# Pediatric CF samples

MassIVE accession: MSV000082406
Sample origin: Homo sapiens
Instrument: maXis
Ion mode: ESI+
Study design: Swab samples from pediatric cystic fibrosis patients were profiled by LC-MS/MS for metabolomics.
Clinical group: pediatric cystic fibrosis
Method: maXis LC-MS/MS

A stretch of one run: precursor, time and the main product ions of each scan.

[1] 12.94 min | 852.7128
ion 117.090: 12
ion 163.072: 7
ion 227.136: 9
ion 239.088: 7
ion 283.262: 100
ion 284.265: 35
ion 295.236: 7
ion 315.286: 8
ion 325.234: 7
ion 327.289: 12
ion 337.105: 84
ion 338.110: 9
ion 340.268: 10
ion 524.439: 7
ion 539.364: 10
ion 539.446: 49
ion 565.413: 15
ion 681.532: 7
ion 782.587: 10
ion 782.628: 9
ion 849.664: 15
ion 849.702: 22

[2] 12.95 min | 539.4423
ion 107.088: 7
ion 155.063: 4
ion 158.101: 5
ion 158.962: 4
ion 207.036: 5
ion 226.949: 5
ion 227.140: 100
ion 228.143: 12
ion 282.275: 8
ion 283.278: 6
ion 299.306: 4
ion 539.446: 20

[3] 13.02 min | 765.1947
ion 99.082: 47
ion 117.090: 55
ion 175.134: 64
ion 186.123: 49
ion 233.175: 56
ion 291.215: 51
ion 389.251: 76
ion 409.264: 43
ion 409.760: 45
ion 438.291: 52
ion 447.294: 67
ion 467.305: 63
ion 496.325: 52
ion 505.337: 50
ion 563.378: 44
ion 564.379: 41
ion 621.411: 63
ion 679.461: 41
ion 737.507: 52
ion 738.497: 47
ion 763.585: 49
ion 765.189: 100

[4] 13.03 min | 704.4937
ion 87.046: 7
ion 115.077: 8
ion 159.135: 6
ion 164.080: 4
ion 175.135: 6
ion 226.945: 5
ion 233.175: 5
ion 283.263: 8
ion 307.263: 5
ion 308.262: 11
ion 311.290: 5
ion 339.284: 7
ion 365.135: 100
ion 366.138: 10
ion 379.242: 8
ion 503.315: 6
ion 553.852: 4
ion 619.400: 5
ion 701.549: 5
ion 702.526: 4

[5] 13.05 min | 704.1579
ion 117.091: 6
ion 157.121: 7
ion 175.135: 7
ion 226.950: 9
ion 228.151: 4
ion 233.172: 5
ion 269.250: 4
ion 307.258: 4
ion 308.268: 7
ion 311.296: 6
ion 364.252: 4
ion 365.136: 100
ion 366.140: 13
ion 427.295: 6
ion 437.281: 5
ion 438.288: 5
ion 445.269: 9
ion 447.306: 6
ion 503.324: 5
ion 561.365: 6
ion 679.462: 5
ion 701.557: 5

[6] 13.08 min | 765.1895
ion 117.091: 68
ion 157.123: 58
ion 175.134: 53
ion 186.122: 80
ion 233.173: 97
ion 244.166: 47
ion 283.261: 38
ion 389.248: 71
ion 409.765: 50
ion 438.287: 51
ion 438.779: 51
ion 447.294: 67
ion 467.308: 81
ion 496.831: 40
ion 505.334: 100
ion 506.338: 44
ion 563.376: 75
ion 621.429: 45
ion 632.424: 46
ion 679.454: 58
ion 737.499: 38
ion 763.585: 65

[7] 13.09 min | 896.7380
ion 117.090: 5
ion 133.086: 7
ion 226.950: 5
ion 281.250: 6
ion 283.261: 100
ion 284.266: 22
ion 315.287: 7
ion 337.108: 4
ion 349.199: 4
ion 763.582: 4
ion 893.645: 7
ion 894.730: 11
ion 896.739: 30

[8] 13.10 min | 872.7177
ion 184.075: 5
ion 226.953: 4
ion 227.178: 4
ion 309.277: 100
ion 310.283: 28
ion 354.293: 4
ion 872.724: 12

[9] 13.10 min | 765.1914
ion 117.091: 68
ion 175.131: 100
ion 186.119: 35
ion 233.173: 73
ion 235.157: 35
ion 273.184: 46
ion 291.215: 33
ion 389.255: 60
ion 409.267: 60
ion 409.762: 43
ion 438.284: 58
ion 447.292: 57
ion 467.813: 42
ion 468.301: 35
ion 496.332: 44
ion 505.334: 62
ion 525.348: 47
ion 621.424: 44
ion 679.456: 81
ion 737.499: 55
ion 763.576: 36
ion 765.196: 58

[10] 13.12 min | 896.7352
ion 133.084: 5
ion 177.112: 6
ion 215.186: 4
ion 226.952: 5
ion 271.262: 5
ion 283.261: 100
ion 284.264: 25
ion 327.288: 5
ion 498.903: 4
ion 842.570: 4
ion 893.695: 5
ion 894.635: 7
ion 894.702: 7
ion 896.736: 39

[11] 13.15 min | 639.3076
ion 87.976: 7
ion 98.919: 6
ion 109.102: 6
ion 171.024: 6
ion 190.100: 6
ion 193.117: 6
ion 232.899: 6
ion 233.177: 6
ion 243.933: 7
ion 310.302: 7
ion 322.206: 6
ion 325.198: 100
ion 326.206: 13
ion 329.208: 9
ion 334.239: 6
ion 337.104: 63
ion 338.100: 10
ion 353.242: 10
ion 365.137: 10
ion 380.248: 9
ion 555.358: 6
ion 637.517: 12

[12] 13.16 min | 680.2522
ion 337.103: 44
ion 338.106: 9
ion 365.134: 100
ion 366.139: 24

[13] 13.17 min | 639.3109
ion 175.949: 12
ion 227.130: 7
ion 254.914: 6
ion 283.261: 10
ion 298.916: 6
ion 310.830: 7
ion 325.198: 100
ion 326.200: 13
ion 327.183: 7
ion 329.248: 7
ion 337.100: 55
ion 338.106: 10
ion 339.117: 6
ion 340.287: 8
ion 353.237: 6
ion 365.127: 6
ion 495.438: 6
ion 607.923: 8
ion 624.640: 6
ion 631.802: 7
ion 636.475: 9
ion 636.541: 7

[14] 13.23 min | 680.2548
ion 337.104: 48
ion 338.109: 7
ion 365.135: 100
ion 366.137: 29

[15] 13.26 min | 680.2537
ion 337.103: 40
ion 338.107: 12
ion 365.135: 100
ion 366.139: 26

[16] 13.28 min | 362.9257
ion 90.981: 9
ion 91.026: 5
ion 105.035: 100
ion 106.035: 19
ion 107.037: 12
ion 137.057: 5
ion 158.965: 9
ion 163.075: 41
ion 164.085: 4
ion 203.045: 6
ion 300.129: 4
ion 348.140: 5

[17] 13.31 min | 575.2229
ion 233.072: 5
ion 261.108: 29
ion 262.115: 7
ion 335.178: 5
ion 337.101: 100
ion 338.106: 31
ion 365.135: 96
ion 366.138: 18

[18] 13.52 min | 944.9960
ion 234.086: 14
ion 273.043: 16
ion 289.189: 21
ion 337.102: 18
ion 359.147: 28
ion 366.131: 19
ion 401.064: 26
ion 568.842: 13
ion 612.307: 17
ion 655.764: 22
ion 667.828: 19
ion 684.715: 15
ion 760.614: 15
ion 875.528: 19
ion 944.996: 100

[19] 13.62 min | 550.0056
ion 105.029: 6
ion 113.962: 6
ion 115.962: 11
ion 133.085: 6
ion 133.969: 15
ion 151.993: 5
ion 166.937: 8
ion 182.951: 5
ion 202.965: 5
ion 212.956: 5
ion 233.079: 8
ion 296.186: 5
ion 331.226: 5
ion 337.104: 100
ion 338.106: 46
ion 339.111: 6
ion 389.052: 5
ion 417.078: 6
ion 459.492: 6
ion 508.971: 7
ion 526.992: 8
ion 539.010: 5

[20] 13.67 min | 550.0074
ion 115.962: 7
ion 133.969: 12
ion 145.026: 5
ion 233.075: 13
ion 320.904: 6
ion 337.102: 100
ion 338.115: 13
ion 345.888: 6
ion 348.849: 5
ion 384.102: 4
ion 384.468: 5
ion 399.070: 4
ion 436.744: 4
ion 441.064: 4
ion 466.463: 4
ion 481.492: 4
ion 511.979: 4
ion 527.509: 5
ion 527.995: 5

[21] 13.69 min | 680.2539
ion 337.105: 42
ion 338.104: 14
ion 365.134: 100
ion 366.134: 22
ion 367.134: 5

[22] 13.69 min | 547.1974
ion 233.077: 8
ion 337.104: 100
ion 338.108: 19
ion 399.080: 5
ion 440.471: 5

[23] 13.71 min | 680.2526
ion 337.104: 29
ion 338.106: 7
ion 365.136: 100
ion 366.136: 17
ion 367.141: 6

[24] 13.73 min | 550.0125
ion 105.036: 6
ion 140.999: 6
ion 214.865: 6
ion 229.929: 7
ion 233.076: 19
ion 245.941: 5
ion 269.096: 7
ion 283.026: 8
ion 295.020: 7
ion 337.106: 100
ion 338.112: 19
ion 339.111: 11
ion 356.932: 5
ion 375.882: 6
ion 377.460: 6
ion 426.414: 5
ion 430.959: 5
ion 450.783: 6
ion 452.968: 6
ion 454.938: 5
ion 503.429: 8
ion 503.843: 5

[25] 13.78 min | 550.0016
ion 115.959: 8
ion 133.969: 14
ion 160.992: 6
ion 162.992: 5
ion 198.054: 7
ion 233.080: 10
ion 234.073: 6
ion 239.001: 5
ion 268.979: 7
ion 312.087: 8
ion 312.962: 6
ion 319.853: 6
ion 334.099: 7
ion 337.103: 100
ion 338.106: 35
ion 340.112: 9
ion 355.102: 9
ion 365.128: 6
ion 368.998: 6
ion 449.319: 7
ion 460.939: 6
ion 469.053: 6

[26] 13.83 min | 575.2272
ion 140.912: 4
ion 233.070: 5
ion 257.010: 4
ion 259.097: 14
ion 261.109: 17
ion 337.103: 100
ion 338.109: 32
ion 341.075: 4
ion 350.340: 5
ion 365.134: 65
ion 366.140: 19
ion 367.156: 6
ion 377.090: 5
ion 384.845: 4
ion 390.034: 6
ion 419.783: 4
ion 431.180: 4
ion 480.730: 5
ion 534.072: 5
